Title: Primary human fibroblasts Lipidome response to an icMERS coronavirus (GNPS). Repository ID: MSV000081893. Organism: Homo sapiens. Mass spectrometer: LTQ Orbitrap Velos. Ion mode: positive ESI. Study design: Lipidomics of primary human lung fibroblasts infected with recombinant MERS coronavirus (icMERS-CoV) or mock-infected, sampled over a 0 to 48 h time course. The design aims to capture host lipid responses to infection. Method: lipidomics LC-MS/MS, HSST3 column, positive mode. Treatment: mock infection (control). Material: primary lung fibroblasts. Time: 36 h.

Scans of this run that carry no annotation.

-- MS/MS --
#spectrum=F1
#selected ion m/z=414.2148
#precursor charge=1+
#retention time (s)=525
mass/charge	height (%)
255.2474	8
269.2790	9
270.3073	11
278.3306	8
295.1809	8
313.3274	9
351.2570	8
353.1968	10
354.2905	32
355.2770	8
356.3326	8
369.3110	7
372.4083	7
379.1786	36
382.3251	18
383.3044	10
395.6942	20
396.3489	65
397.3413	100
399.4091	6

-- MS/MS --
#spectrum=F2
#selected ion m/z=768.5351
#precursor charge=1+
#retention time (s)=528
mass/charge	height (%)
171.1145	7
200.8832	7
307.1254	6
307.7755	2
376.2932	10
388.1282	7
393.4656	40
408.3167	9
457.9881	11
470.1291	8
489.4370	21
502.4677	18
506.9250	5
533.9658	10
546.1519	5
548.7332	13
550.9565	4
572.1249	15
590.6019	11
595.4216	16
650.9801	5
659.7546	4
664.6151	7
701.4399	10
707.6149	9
718.6738	7
750.3527	21
751.5343	100
755.2311	3

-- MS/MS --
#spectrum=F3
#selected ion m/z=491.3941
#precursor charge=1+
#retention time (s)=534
mass/charge	height (%)
116.1529	100
376.4084	86
379.4372	4
403.4798	3
417.3493	3
431.2542	8
433.3951	15
435.3667	2
445.3754	3
447.1069	4
455.3628	5
456.2364	3
459.3793	7
473.3690	28
474.4648	6
482.2448	3
483.0101	28

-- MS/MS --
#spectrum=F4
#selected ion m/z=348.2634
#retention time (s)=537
mass/charge	height (%)
91.0542	1
113.0588	1
119.0844	1
136.0613	1
149.0592	1
209.1281	1
222.1229	3
256.2613	1
264.1334	15
265.1907	1
292.2012	21
306.1804	28
330.2059	1
330.2459	1
348.2635	100

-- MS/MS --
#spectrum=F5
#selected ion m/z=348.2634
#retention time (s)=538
mass/charge	height (%)
155.1942	3
163.1693	2
169.2191	3
187.0879	4
213.1891	8
226.2251	2
230.2233	2
257.0468	3
260.2819	3
264.2044	45
265.2311	5
285.3360	4
287.9998	5
289.2667	5
290.2567	4
292.2152	59
293.2404	2
303.3051	2
306.2246	100
307.1886	5
313.2826	9
316.3848	9
317.3433	4
320.2340	6
330.2594	44
331.2973	38
340.3434	3

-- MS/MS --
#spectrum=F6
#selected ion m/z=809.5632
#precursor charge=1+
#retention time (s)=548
mass/charge	height (%)
363.3631	21
389.2319	25
412.1710	24
413.3029	27
434.4356	21
439.0001	28
524.3446	32
547.2834	19
565.5328	21
590.9861	26
591.8762	24
611.4928	29
621.3813	28
624.7283	56
642.6666	30
663.7349	21
677.5155	28
679.4856	48
681.7855	25
689.7842	21
694.0464	21
697.6375	24
705.5865	23
711.4702	53
721.5424	31
728.7178	27
747.3391	38
749.6372	100
751.3918	28
764.6333	31
765.4802	28
770.7745	25
773.7352	22
777.6045	79
791.4563	53
792.4728	47

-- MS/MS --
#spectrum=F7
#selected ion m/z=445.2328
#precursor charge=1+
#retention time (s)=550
mass/charge	height (%)
253.1602	2
311.2730	2
313.2407	2
341.1218	8
369.3983	3
371.2243	4
385.2415	4
387.3227	4
413.3031	8
427.3190	18
428.5149	10
429.1436	100
429.7670	4

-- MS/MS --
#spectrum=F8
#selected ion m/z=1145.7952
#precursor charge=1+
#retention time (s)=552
mass/charge	height (%)
340.3390	9
398.8671	18
447.2321	23
490.5934	26
491.4300	15
566.9082	29
591.2344	16
593.7805	13
653.6661	24
662.0839	17
680.3756	35
693.1665	13
695.5840	15
715.2548	33
754.7198	22
781.6814	52
791.6212	17
853.3505	25
889.5099	31
917.4902	28
982.5137	13
1003.5728	19
1006.8579	28
1008.3651	14
1018.1353	7
1026.5649	13
1072.4609	22
1092.8011	20
1111.0905	12
1127.6560	100

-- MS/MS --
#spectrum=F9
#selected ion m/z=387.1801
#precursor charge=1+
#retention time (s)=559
mass/charge	height (%)
96.9821	3
105.0474	100
108.9703	2
118.9637	8
126.9987	26
137.1221	4
145.0418	6
195.1037	2
203.0862	3
215.0618	3
233.1468	9
245.1455	7
255.1253	4
263.0670	24
265.1102	16
281.0702	76
281.9439	2
299.1991	2
311.2324	4
313.1651	5
327.2803	5
329.2620	2
331.1269	19
341.2880	5
343.2062	2
351.3232	2
355.1968	5
369.1822	24
370.2592	6

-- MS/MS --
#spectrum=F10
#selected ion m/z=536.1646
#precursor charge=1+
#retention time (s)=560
mass/charge	height (%)
147.0652	3
149.0445	54
167.0550	17
221.0836	10
223.0630	10
225.0422	4
239.0939	7
281.0505	60
299.0611	100
326.9647	6
341.0170	8
344.9753	25
355.0685	3
359.0277	15
415.0355	38

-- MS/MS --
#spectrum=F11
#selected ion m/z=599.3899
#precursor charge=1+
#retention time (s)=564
mass/charge	height (%)
158.9950	4
166.1462	2
184.0936	5
216.0572	68
298.1819	61
302.1691	35
385.2773	53
416.2260	43
424.3376	5
467.3700	100
538.3536	7
581.3514	4

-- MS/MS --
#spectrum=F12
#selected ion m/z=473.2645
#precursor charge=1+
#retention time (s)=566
mass/charge	height (%)
251.1599	2
253.1599	6
265.2553	10
283.2678	5
302.2866	4
303.2922	7
331.3002	9
332.3031	15
333.2870	5
334.3050	2
353.3392	3
357.3215	4
371.2874	31
372.2672	100
373.2788	23
385.3130	3
387.3447	3
399.3556	3
413.3482	5
415.3215	7
416.4227	6
417.3405	4
425.3649	20
426.3425	6
437.2837	3
438.2691	2
441.3935	9
454.3195	4
455.3301	18
456.2322	11

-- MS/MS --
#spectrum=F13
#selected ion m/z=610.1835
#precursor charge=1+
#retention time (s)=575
mass/charge	height (%)
147.0651	3
149.0445	45
167.0551	12
221.0836	50
225.0423	7
239.0942	31
266.9984	12
268.9779	3
281.0505	27
285.0090	89
299.0610	44
326.9648	3
339.0371	3
344.9755	15
355.0689	100
359.0283	3
400.9836	25
415.0353	8
418.9940	15

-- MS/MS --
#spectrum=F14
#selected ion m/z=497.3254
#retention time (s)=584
mass/charge	height (%)
281.3049	5
283.2424	7
295.2965	5
296.2031	5
297.1346	7
309.3304	10
323.2617	5
337.3211	5
341.3796	7
361.2840	8
365.2679	8
367.2156	10
377.2526	5
379.2209	5
385.2310	5
386.6788	6
393.7543	5
395.3521	7
407.3647	5
409.4467	9
410.2782	100
419.3755	5
423.3413	16
425.3667	6
437.2733	31
438.3735	9
439.3561	46
441.3828	5
451.3149	5
452.4407	7
453.3310	6
461.3655	16
465.4605	29
478.7230	20
479.4519	78
480.3885	30

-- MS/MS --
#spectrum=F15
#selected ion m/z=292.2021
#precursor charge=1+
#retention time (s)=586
mass/charge	height (%)
131.0191	5
138.1436	5
149.0329	6
150.1042	12
152.1018	5
156.0891	3
163.2099	3
164.1017	6
190.1613	8
204.2028	8
206.2391	5
207.1194	5
208.1573	5
209.1639	25
210.1357	6
212.2711	11
218.2055	9
221.2060	6
222.0967	5
232.1058	7
233.2299	12
234.1162	6
236.1692	8
245.2424	4
246.2098	12
250.1978	4
251.0871	51
256.2196	9
257.2100	9
259.1897	5
260.2417	10
261.2262	3
264.2121	13
273.1694	8
274.2107	100
275.1346	72

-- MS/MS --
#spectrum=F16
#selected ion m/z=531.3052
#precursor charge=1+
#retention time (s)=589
mass/charge	height (%)
239.1051	9
255.2706	15
273.1815	9
341.2589	18
355.3295	11
360.2057	9
376.3116	68
383.3462	10
387.3778	28
391.3567	23
411.3894	10
413.3182	17
417.7234	10
418.4101	13
419.4360	10
428.4580	10
429.3324	18
430.4171	32
431.4009	9
441.3841	15
443.5368	11
444.3239	22
455.4603	14
457.3211	15
459.5161	15
469.4071	13
471.3544	60
473.4782	44
487.3301	23
495.3894	27
496.3975	9
499.2778	72
512.7327	21
513.4079	100
514.4511	30
522.2940	10

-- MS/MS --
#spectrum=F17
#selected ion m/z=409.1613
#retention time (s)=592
mass/charge	height (%)
123.0887	4
195.1311	4
205.1320	5
235.2603	6
243.1634	5
277.2374	5
278.2780	5
279.2542	4
291.2371	4
297.2648	6
306.2417	13
307.1867	15
308.2072	25
309.2539	12
320.2759	4
321.2489	7
324.2221	5
326.2579	9
327.1478	43
331.2881	5
335.3411	5
336.2022	27
349.1504	22
351.2090	12
352.3783	4
363.3030	7
365.3030	4
373.3039	14
374.3961	5
376.2855	7
377.2644	20
390.2736	35
391.2816	100
392.2578	84
393.2748	26
394.2850	31

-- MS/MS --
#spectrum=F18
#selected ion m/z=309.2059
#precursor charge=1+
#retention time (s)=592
mass/charge	height (%)
95.0855	6
97.0648	5
107.0855	5
109.1011	9
115.0388	16
119.0490	100
119.0848	6
121.1010	8
123.0802	10
123.1166	6
133.1010	12
135.0802	20
135.1167	5
137.0595	7
137.0959	7
139.0752	7
147.1167	4
161.0957	9
165.0542	9
169.0856	5
173.0957	10
175.1115	13
179.1063	13
193.1218	24
195.1377	5
203.1062	8
207.1377	8
221.1167	56
233.1506	5
235.1322	20
249.1841	8
253.1428	36
277.1775	17
281.1166	11
291.1949	33
309.2029	88

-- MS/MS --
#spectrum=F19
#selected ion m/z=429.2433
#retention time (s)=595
mass/charge	height (%)
318.9518	12
341.0416	20
369.2128	3
397.3167	2
411.3179	8
412.2600	100
413.1356	2

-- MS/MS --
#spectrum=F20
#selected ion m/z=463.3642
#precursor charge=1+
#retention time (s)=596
mass/charge	height (%)
96.1153	2
106.8844	3
223.7606	2
229.1506	2
275.0064	2
351.0374	3
376.2589	100
390.2713	3
407.1027	10
410.2193	3
410.4908	2
446.1776	11
463.3625	10

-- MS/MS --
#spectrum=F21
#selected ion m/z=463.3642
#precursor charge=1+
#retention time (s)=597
mass/charge	height (%)
376.2842	100
376.9123	5
390.3071	2
403.3040	2
405.2728	2
407.0958	12
431.4105	3
445.3423	9
446.2284	24

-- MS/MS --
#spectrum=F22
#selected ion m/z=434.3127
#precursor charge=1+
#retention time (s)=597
mass/charge	height (%)
98.9840	8
115.0752	57
123.1162	8
129.0908	50
184.1686	9
233.1177	4
237.1565	3
249.1601	10
301.1885	3
334.2021	11
334.7272	19
336.2416	3
340.1737	4
340.1956	3
350.2432	48
364.4068	4
376.2589	100
416.2896	54
434.3146	38

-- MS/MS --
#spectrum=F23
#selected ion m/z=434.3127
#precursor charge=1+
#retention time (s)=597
mass/charge	height (%)
129.0876	2
184.2318	3
243.1912	3
322.0013	4
323.1225	4
334.6627	12
345.9872	2
350.2892	2
357.2750	4
374.3907	3
376.3387	58
384.9338	5
389.2468	5
398.4109	2
399.3140	4
402.3358	4
416.3448	100
417.2766	92
418.2446	3

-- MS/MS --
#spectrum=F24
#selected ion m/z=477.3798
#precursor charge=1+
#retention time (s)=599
mass/charge	height (%)
102.0727	100
135.0537	2
209.0622	80
309.1951	3
364.2845	12
365.3547	3
375.3447	2
376.2811	27
377.2527	3
390.3216	24
403.2159	3
417.3245	3
419.2764	6
433.2754	3
439.3868	3
441.4156	5
445.3643	7
458.4076	4
459.3316	21
460.2892	14

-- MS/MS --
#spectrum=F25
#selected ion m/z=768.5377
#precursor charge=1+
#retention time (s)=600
mass/charge	height (%)
306.0486	14
365.3918	13
376.1900	16
381.2494	10
385.3318	12
425.0833	18
453.3116	14
463.3478	11
467.4425	14
613.6036	15
627.6935	23
638.4807	13
651.5070	16
655.5182	13
683.3674	24
701.0654	14
704.4512	11
705.4802	32
706.3230	15
708.5447	19
709.9095	16
710.5787	20
715.5186	15
724.4446	65
725.5702	15
732.8024	18
733.4757	100
734.2267	11
735.3162	11
736.5190	39
742.5452	12
750.5089	96
751.5295	77
752.5923	15
757.9088	28
759.6489	21

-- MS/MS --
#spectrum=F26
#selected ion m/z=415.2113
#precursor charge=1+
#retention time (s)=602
mass/charge	height (%)
119.0694	100
127.0191	7
133.0177	6
229.1327	2
247.1613	3
277.1002	10
279.1803	4
295.1197	35
299.1621	8
355.2552	4
383.3110	3
396.2959	2
397.2240	10
398.3493	2

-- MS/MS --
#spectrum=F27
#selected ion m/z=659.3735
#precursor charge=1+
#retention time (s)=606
mass/charge	height (%)
333.2285	12
374.3730	14
385.3349	12
393.2069	13
401.3173	15
454.3262	12
457.2035	12
473.4827	13
504.4242	15
515.4026	12
523.5428	14
529.3547	25
545.3673	12
547.5301	28
554.6403	19
569.6835	12
583.4692	17
585.5164	25
595.2962	14
599.2672	45
601.4794	55
606.4576	13
612.7917	20
615.5331	23
616.4443	16
623.2003	19
624.4854	20
627.4611	44
628.5750	22
630.6514	18
631.6513	51
637.2397	16
641.4252	100
642.5309	34
649.0574	13
651.2402	25

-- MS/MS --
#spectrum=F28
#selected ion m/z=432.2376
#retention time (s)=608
mass/charge	height (%)
267.1844	3
318.9182	3
320.9803	21
322.0179	2
322.9064	17
344.0101	3
369.1770	3
387.1838	100
388.1879	3
400.2633	2
414.3234	14
415.3217	27

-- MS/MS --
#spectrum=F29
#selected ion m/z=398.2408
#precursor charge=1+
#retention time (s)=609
mass/charge	height (%)
175.1691	5
212.1413	4
228.2001	4
255.1833	5
267.2894	7
279.2424	4
280.3039	6
296.3677	6
309.3540	4
313.2833	5
314.2957	4
323.2672	9
324.2669	6
327.3494	4
335.2910	17
336.2612	5
338.2761	14
340.2247	19
352.3462	14
353.2091	53
354.1520	4
356.2316	8
362.3008	12
363.2430	26
366.2678	43
369.3107	5
370.3218	6
379.3247	4
380.2784	100
381.2537	95

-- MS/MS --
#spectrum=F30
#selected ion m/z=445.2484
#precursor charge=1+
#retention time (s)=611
mass/charge	height (%)
230.2369	2
255.2376	2
329.2559	2
341.1179	5
369.3707	4
385.3036	6
387.3692	3
389.2751	3
399.3856	3
413.3289	3
426.4418	3
427.3217	22
428.2997	12
429.1843	100
